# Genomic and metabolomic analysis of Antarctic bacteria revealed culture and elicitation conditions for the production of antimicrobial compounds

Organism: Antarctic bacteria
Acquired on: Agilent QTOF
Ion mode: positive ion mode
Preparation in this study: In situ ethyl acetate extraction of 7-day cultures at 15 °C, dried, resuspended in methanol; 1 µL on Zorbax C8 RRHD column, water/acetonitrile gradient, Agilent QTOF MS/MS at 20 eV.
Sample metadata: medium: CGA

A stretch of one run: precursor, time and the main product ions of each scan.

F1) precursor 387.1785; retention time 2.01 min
(51.017,45) / (77.030,453) / (79.045,452) / (91.043,61) / (93.061,47) / (103.041,183)
(105.058,1000) / (106.060,103)

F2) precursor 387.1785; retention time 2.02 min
(77.030,643) / (79.045,620) / (91.043,93) / (93.058,43) / (103.042,197) / (105.058,1000)
(106.061,124)

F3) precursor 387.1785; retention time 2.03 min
(77.030,365) / (79.045,276) / (91.043,87) / (103.042,167) / (105.058,1000) / (106.059,73)

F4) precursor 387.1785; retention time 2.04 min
(77.026,582) / (79.042,328) / (80.046,69) / (91.042,81) / (103.041,172) / (105.057,1000)
(106.059,127)

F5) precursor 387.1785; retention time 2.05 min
(65.031,42) / (77.031,486) / (79.045,502) / (80.048,50) / (91.046,92) / (103.043,167)
(105.058,1000) / (106.061,146)

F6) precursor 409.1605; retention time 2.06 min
(79.041,347) / (93.045,358) / (95.073,582) / (133.076,1000) / (154.041,481) / (183.046,115)

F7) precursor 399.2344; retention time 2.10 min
(55.063,1000) / (60.997,345) / (91.071,545) / (97.997,301) / (244.153,48) / (288.174,365)
(340.228,384)

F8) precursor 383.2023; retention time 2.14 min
(55.046,347) / (77.028,116) / (79.045,388) / (91.045,41) / (103.042,762) / (105.057,1000)
(191.043,113) / (199.232,57) / (338.132,298)

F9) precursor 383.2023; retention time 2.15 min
(77.037,1000) / (79.056,635) / (91.051,190) / (103.049,176) / (105.068,548)

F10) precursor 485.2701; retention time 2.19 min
(58.074,234) / (68.055,325) / (71.049,283) / (119.031,562) / (123.039,161) / (129.941,211)
(168.078,1000) / (208.033,406) / (250.109,215) / (288.155,383)

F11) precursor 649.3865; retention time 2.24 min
(62.993,1000) / (105.012,71) / (177.082,568) / (205.119,112)

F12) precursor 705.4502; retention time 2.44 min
(62.981,796) / (104.990,105) / (205.080,1000) / (206.083,91)

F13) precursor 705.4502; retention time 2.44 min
(62.981,1000) / (104.989,185) / (205.079,820) / (206.083,82)

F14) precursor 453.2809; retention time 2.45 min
(57.069,1000) / (81.066,469) / (82.072,93) / (91.052,531) / (95.080,169) / (120.078,616)
(168.078,887) / (171.097,614) / (271.127,50) / (329.157,518) / (405.219,303)

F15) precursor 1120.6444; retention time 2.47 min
(86.095,144) / (561.319,87) / (562.322,66) / (623.327,69) / (679.389,139) / (736.415,81)
(874.513,104) / (920.514,90) / (989.552,102) / (990.540,64) / (1007.555,709) / (1008.557,438)
(1009.559,164) / (1120.644,1000)

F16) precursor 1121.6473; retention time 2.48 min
(86.095,163) / (169.095,49) / (256.222,109) / (284.218,66) / (541.300,54) / (561.307,69)
(562.321,57) / (567.308,50) / (679.372,58) / (737.417,65) / (1007.556,55) / (1008.561,605)
(1009.561,158) / (1121.638,1000)

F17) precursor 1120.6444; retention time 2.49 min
(561.321,88) / (566.304,129) / (623.335,154) / (679.380,146) / (736.410,177) / (737.406,86)
(761.418,120) / (874.518,89) / (990.541,101) / (1007.557,894) / (1008.550,651) / (1009.560,191)
(1021.542,79) / (1120.645,1000)

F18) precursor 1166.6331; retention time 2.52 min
(607.317,62) / (679.381,103) / (697.343,57) / (720.409,81) / (836.400,66) / (925.415,82)
(1035.528,67) / (1038.510,74) / (1053.539,425) / (1054.547,256) / (1055.533,85) / (1148.597,97)
(1149.616,61) / (1166.625,1000)

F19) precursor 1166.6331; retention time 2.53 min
(566.300,68) / (584.264,85) / (737.422,50) / (925.415,76) / (966.488,73) / (991.541,64)
(1038.521,50) / (1039.493,55) / (1053.544,653) / (1054.547,351) / (1055.549,134) / (1136.604,51)
(1148.610,80) / (1166.626,1000)

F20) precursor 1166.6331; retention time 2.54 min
(492.296,70) / (671.322,78) / (697.330,81) / (754.368,60) / (920.500,69) / (925.416,58)
(1035.514,89) / (1036.534,66) / (1053.541,480) / (1054.540,311) / (1055.548,120) / (1056.539,62)
(1148.612,90) / (1166.628,1000)

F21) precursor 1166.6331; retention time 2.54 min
(241.112,63) / (584.241,138) / (641.274,65) / (679.388,67) / (697.316,72) / (703.426,67)
(754.356,70) / (754.399,72) / (966.490,62) / (1038.496,114) / (1053.541,600) / (1054.531,301)
(1055.544,179) / (1166.625,1000)

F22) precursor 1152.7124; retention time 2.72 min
(86.096,1000) / (155.118,65) / (173.128,149) / (183.112,85) / (195.074,89) / (201.122,145)
(213.083,149) / (219.132,67) / (266.145,90) / (282.240,367) / (284.158,73) / (310.236,163)
(312.149,79) / (522.311,65)

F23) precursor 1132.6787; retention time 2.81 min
(423.213,164) / (441.221,135) / (566.299,160) / (573.349,148) / (623.325,226) / (623.344,168)
(932.556,191) / (1001.567,126) / (1019.593,501) / (1020.588,415) / (1021.588,159) / (1047.186,112)
(1115.656,113) / (1132.664,1000)

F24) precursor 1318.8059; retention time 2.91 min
(295.230,33) / (566.311,44) / (679.384,32) / (907.468,39) / (1035.577,92) / (1036.590,31)
(1148.661,178) / (1149.671,113) / (1150.672,73) / (1151.680,33) / (1205.709,67) / (1206.700,61)
(1301.785,43) / (1318.796,1000)

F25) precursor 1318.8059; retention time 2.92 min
(209.102,35) / (540.288,40) / (566.263,47) / (1017.564,45) / (1021.543,37) / (1035.586,46)
(1036.562,51) / (1130.634,65) / (1148.669,138) / (1149.671,113) / (1150.670,54) / (1205.707,74)
(1206.704,81) / (1318.798,1000)

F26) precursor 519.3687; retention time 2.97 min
(57.070,1000) / (58.073,44) / (77.037,161) / (91.053,166) / (105.068,50) / (147.115,57)
(156.019,385) / (174.028,124) / (250.061,620) / (251.064,130)

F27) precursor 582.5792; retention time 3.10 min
(57.080,1000) / (58.078,137) / (67.065,123) / (69.082,131) / (70.077,517) / (71.098,258)
(73.041,168) / (83.099,77) / (85.117,126) / (88.091,578) / (95.102,173) / (106.103,95)
(311.352,103) / (312.356,79)

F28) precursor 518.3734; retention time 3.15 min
(57.070,1000) / (58.074,78) / (147.115,68) / (155.023,244) / (173.034,91) / (249.065,468)
(250.068,154)
